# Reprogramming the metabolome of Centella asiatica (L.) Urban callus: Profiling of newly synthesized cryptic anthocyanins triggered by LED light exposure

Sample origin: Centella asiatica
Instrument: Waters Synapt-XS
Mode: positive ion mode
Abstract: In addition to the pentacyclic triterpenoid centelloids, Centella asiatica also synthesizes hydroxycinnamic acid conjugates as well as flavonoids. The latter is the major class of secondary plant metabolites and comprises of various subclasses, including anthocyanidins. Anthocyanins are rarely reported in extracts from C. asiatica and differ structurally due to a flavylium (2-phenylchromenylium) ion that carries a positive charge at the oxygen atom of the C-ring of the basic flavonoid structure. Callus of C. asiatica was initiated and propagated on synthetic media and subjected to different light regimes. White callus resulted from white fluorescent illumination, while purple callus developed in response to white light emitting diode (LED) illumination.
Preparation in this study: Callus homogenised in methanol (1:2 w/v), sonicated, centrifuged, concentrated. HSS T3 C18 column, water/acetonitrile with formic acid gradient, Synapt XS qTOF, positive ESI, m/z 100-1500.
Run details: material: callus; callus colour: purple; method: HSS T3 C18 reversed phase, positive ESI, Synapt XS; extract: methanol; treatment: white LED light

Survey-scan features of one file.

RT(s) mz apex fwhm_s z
6 224.150 2.5e2 2 -
8 176.987 2.5e2 7 -
9 158.111 2.1e2 7 -
11 174.144 2.1e2 3 -
13 186.973 2.3e2 6 -
14 280.124 3.5e2 3 -
16 194.137 2.1e2 6 -
18 200.007 4.4e2 16 -
18 158.108 2.2e2 2 -
22 279.182 2.1e2 6 -
27 279.181 2.6e2 2 -
29 187.143 2.3e2 7 -
31 186.973 2.4e2 3 -
33 183.005 2.2e2 3 -
33 187.142 2.5e2 3 -
34 200.006 4.2e2 16 -
34 279.182 2.3e2 7 -
35 186.971 2.0e2 2 -
35 171.164 3.5e2 8 -
36 183.001 3.0e2 6 -
37 280.121 5.1e2 3 -
37 187.144 2.8e2 7 -
37 186.971 2.4e2 2 -
37 158.017 3.3e2 17 -
37 174.144 2.1e2 4 -
38 224.149 2.5e2 2 -
40 194.080 3.0e2 1 -
40 144.011 2.4e2 2 -
40 328.016 4.7e2 4 -
40 426.994 3.8e2 1 -
40 337.997 2.3e2 3 -
41 424.993 5.7e2 3 -
41 237.043 2.8e2 4 -
41 395.010 2.8e2 2 -
41 200.991 2.8e2 1 -
41 193.082 3.9e2 2 -
41 286.983 3.4e2 3 -
41 156.028 2.6e2 2 -
41 427.989 2.3e2 4 -
41 338.996 2.1e2 4 -
41 269.040 5.2e2 1 -
41 310.000 4.9e2 4 -
41 311.997 3.8e2 3 -
42 440.972 4.0e2 3 -
42 194.076 3.7e2 3 -
42 330.011 3.0e2 4 -
42 402.982 2.3e2 2 -
42 401.976 2.3e2 3 -
42 128.032 2.2e2 3 -
42 169.062 7.0e2 5 -
42 353.978 5.8e2 4 -
42 227.006 3.2e2 4 -
42 373.990 3.2e2 2 -
42 410.985 2.7e2 2 -
42 439.973 6.2e2 3 -
42 232.948 4.1e2 2 -
42 246.019 3.5e2 4 -
42 305.994 2.4e2 5 -
42 397.010 2.4e2 4 -
42 398.938 2.1e2 3 -
42 171.062 2.6e2 4 -
43 219.004 6.4e2 5 -
43 144.009 3.6e2 3 -
43 250.962 3.5e2 2 -
43 328.012 3.4e2 2 -
43 276.014 3.4e2 3 -
43 198.954 3.1e2 2 -
43 416.955 3.0e2 3 -
43 168.130 2.7e2 2 -
43 483.949 2.6e2 3 -
43 214.935 2.6e2 2 -
43 372.989 2.6e2 2 -
43 426.985 2.5e2 1 -
43 200.988 2.1e2 3 -
43 387.971 4.8e2 3 -
43 297.995 3.9e2 2 -
43 325.977 3.2e2 2 -
43 348.972 2.4e2 3 -
43 354.980 2.2e2 1 -
43 213.038 2.2e2 4 -
43 369.956 4.8e2 3 1
43 306.988 4.3e2 4 -
43 154.018 4.2e2 3 -
43 254.962 4.2e2 1 -
43 232.951 3.9e2 1 -
43 441.968 3.4e2 4 -
43 288.963 2.0e2 2 -
43 304.992 6.8e2 4 -
43 272.977 5.6e2 2 -
43 311.978 3.6e2 2 -
43 171.020 2.5e2 3 -
44 140.974 5.6e2 2 -
44 279.120 5.0e2 3 -
44 266.185 2.4e2 2 -
44 190.997 6.0e2 2 -
44 192.994 3.8e2 2 -
44 168.127 2.7e2 1 -
44 194.997 2.3e2 1 -
44 301.099 3.7e2 1 -
44 188.193 2.9e2 1 -
